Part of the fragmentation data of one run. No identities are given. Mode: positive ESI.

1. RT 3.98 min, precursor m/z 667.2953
dominant [>50%]:
622.0291
minor [<15%]:
145.0491	249.1082	337.1185	338.1279	339.1347	355.0793	369.1443	371.1635	452.2215	478.1970	510.2229	511.2315	540.0134	558.0082	623.0387	635.2676

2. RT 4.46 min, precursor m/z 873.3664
dominant [>50%]:
463.1856
intermediate [15-50%]:
433.1736	464.1857
minor [<15%]:
430.1626	434.1791	465.1998	498.1106

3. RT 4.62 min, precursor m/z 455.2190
dominant [>50%]:
177.0564
intermediate [15-50%]:
145.0266
minor [<15%]:
177.0252	178.0588	279.1690

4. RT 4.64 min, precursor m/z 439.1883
dominant [>50%]:
177.0545
intermediate [15-50%]:
145.0283
minor [<15%]:
147.0441	178.0577	265.1548

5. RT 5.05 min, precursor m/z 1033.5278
dominant [>50%]:
437.3416	497.3631
intermediate [15-50%]:
141.0187	163.0597	419.3333	479.3546	498.3657	515.3777	516.3745
minor [<15%]:
127.0398	145.0491	149.1353	159.0297	207.1781	217.1607	231.1755	321.0865	353.2793	379.2995	407.3293	420.3367	438.3482	439.3277	455.3493	467.3485	596.3762	674.3926	691.4008

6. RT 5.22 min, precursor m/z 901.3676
dominant [>50%]:
901.3641

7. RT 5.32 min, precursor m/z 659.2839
dominant [>50%]:
177.0553
intermediate [15-50%]:
145.0277	325.1074	439.1880
minor [<15%]:
178.0589	265.1565	291.1307	323.0593	323.0903	326.1097	351.0860	413.2110	440.1899

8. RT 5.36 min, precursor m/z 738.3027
dominant [>50%]:
109.0273	169.0486	497.0859	523.1296
intermediate [15-50%]:
127.0394	139.0365	331.1036	347.0947	423.0805	441.0872	458.2313	461.1316	479.2271	479.7355	488.2337	488.7292	489.2402
minor [<15%]:
97.0291	145.0481	187.1502	211.0643	269.0620	449.2267	477.0915	498.0783	524.1299	539.0891	557.0905

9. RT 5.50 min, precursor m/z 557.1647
dominant [>50%]:
177.0553
intermediate [15-50%]:
169.0488
minor [<15%]:
109.0253	145.0275	146.0966	178.0575	345.1007	394.2025	412.2158	539.2962

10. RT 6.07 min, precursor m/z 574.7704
dominant [>50%]:
481.0885
intermediate [15-50%]:
127.0378	279.0375	425.0952	482.0907	563.2626	563.7656
minor [<15%]:
107.0875	109.1020	119.0839	123.1160	135.1187	145.0520	161.1311	163.1488	203.0244	203.1819	217.1942	219.0187	261.0288	335.0297	407.0877	483.0912	523.0947	541.1096	554.2516	559.1186	564.2705

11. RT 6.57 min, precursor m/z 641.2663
dominant [>50%]:
286.9907	461.2057	641.2672
intermediate [15-50%]:
337.2737	462.2089
minor [<15%]:
152.0718	188.0958	206.1010	216.9859	235.0018	305.0033	338.2752	461.1254	463.2029	538.2931	556.3056	604.3278

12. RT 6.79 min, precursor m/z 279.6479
dominant [>50%]:
184.0738
intermediate [15-50%]:
104.1069	112.9905	124.9995	131.0009	136.9320	154.9405	180.9566	198.9680	210.9682	216.9780
minor [<15%]:
79.0549	86.0957	95.0850	98.9839	107.0874	118.9206	139.0295	148.0383	149.0116	162.9472	166.0658	172.9530	185.0753	190.9628	228.9796	240.0989	258.0418

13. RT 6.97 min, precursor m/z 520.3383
dominant [>50%]:
459.2476
intermediate [15-50%]:
104.1072	184.0732	313.2722	460.2506	518.3219
minor [<15%]:
86.0969	105.1077	124.9988	146.9822	164.9912	176.9919	185.0707	313.2287	314.2756	337.2709	415.2233	461.2596	478.3284	502.3285	520.3359

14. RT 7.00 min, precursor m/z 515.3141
dominant [>50%]:
459.2491
intermediate [15-50%]:
104.1071	146.9815	313.2745
minor [<15%]:
86.0967	105.1108	163.0178	164.9921	180.9549	184.0714	314.2782	415.2189	460.2517	461.2630	478.2635	478.3290	479.3385	485.7793	486.2796	515.3109

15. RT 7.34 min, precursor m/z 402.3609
dominant [>50%]:
283.2631
intermediate [15-50%]:
284.2631
minor [<15%]:
285.2668	402.3591

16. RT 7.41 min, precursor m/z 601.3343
dominant [>50%]:
341.3053
intermediate [15-50%]:
342.3089
minor [<15%]:
98.9824	155.0120	173.0236	261.0396	301.1324	341.2380	343.3161

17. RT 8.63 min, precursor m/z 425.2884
dominant [>50%]:
425.2873
minor [<15%]:
365.1051

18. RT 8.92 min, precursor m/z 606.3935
dominant [>50%]:
606.3965
minor [<15%]:
603.4418

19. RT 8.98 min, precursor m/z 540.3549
dominant [>50%]:
540.3569
minor [<15%]:
365.1013

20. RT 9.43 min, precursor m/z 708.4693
dominant [>50%]:
708.4616
minor [<15%]:
89.0581	133.0847	184.0723	573.4872	597.4099	705.4564

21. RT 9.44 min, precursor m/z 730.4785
dominant [>50%]:
573.4881	730.4744
intermediate [15-50%]:
184.0730	574.4916
minor [<15%]:
109.1004	121.1017	133.0879	144.0768	161.1345	261.2220	304.2697	317.2470	318.2432	335.2511	339.2892	367.3248	531.4057	575.4997	613.4995	615.4977	633.5082	714.5135

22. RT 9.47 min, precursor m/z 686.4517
dominant [>50%]:
686.4500
minor [<15%]:
587.4685

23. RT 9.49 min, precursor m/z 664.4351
dominant [>50%]:
664.4376
minor [<15%]:
597.4133	622.0278

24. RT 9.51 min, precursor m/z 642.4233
dominant [>50%]:
642.4227
minor [<15%]:
133.0842	144.0762	177.1133

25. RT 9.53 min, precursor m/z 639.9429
dominant [>50%]:
144.0774

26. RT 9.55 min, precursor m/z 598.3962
dominant [>50%]:
598.4000
minor [<15%]:
133.0867	188.1003	595.4793	596.4901

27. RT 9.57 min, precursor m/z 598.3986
dominant [>50%]:
598.3967
minor [<15%]:
133.1029	595.4752	596.4696

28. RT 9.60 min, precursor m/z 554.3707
dominant [>50%]:
554.3707
minor [<15%]:
177.1160	551.3854	551.6381	552.3832

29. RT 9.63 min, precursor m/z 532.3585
dominant [>50%]:
532.3604

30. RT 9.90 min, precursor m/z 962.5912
dominant [>50%]:
962.5906
minor [<15%]:
184.0733	337.2748	681.3472	682.3457	683.3616	684.3709	736.5349	799.5388

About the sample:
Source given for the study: food metagenome
Mass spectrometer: maXis
Sample: food category: food_source_plant; method: C18 reverse phase UHPLC, ESI positive, Bruker maXis impact HD; setting: solid material, frozen; extract: ethanol-water (19:1); material: Nutritional_drink_mix_or_meal_replacement_powder_NFS
Project: GFOP - Food - Beverage - Data set 1
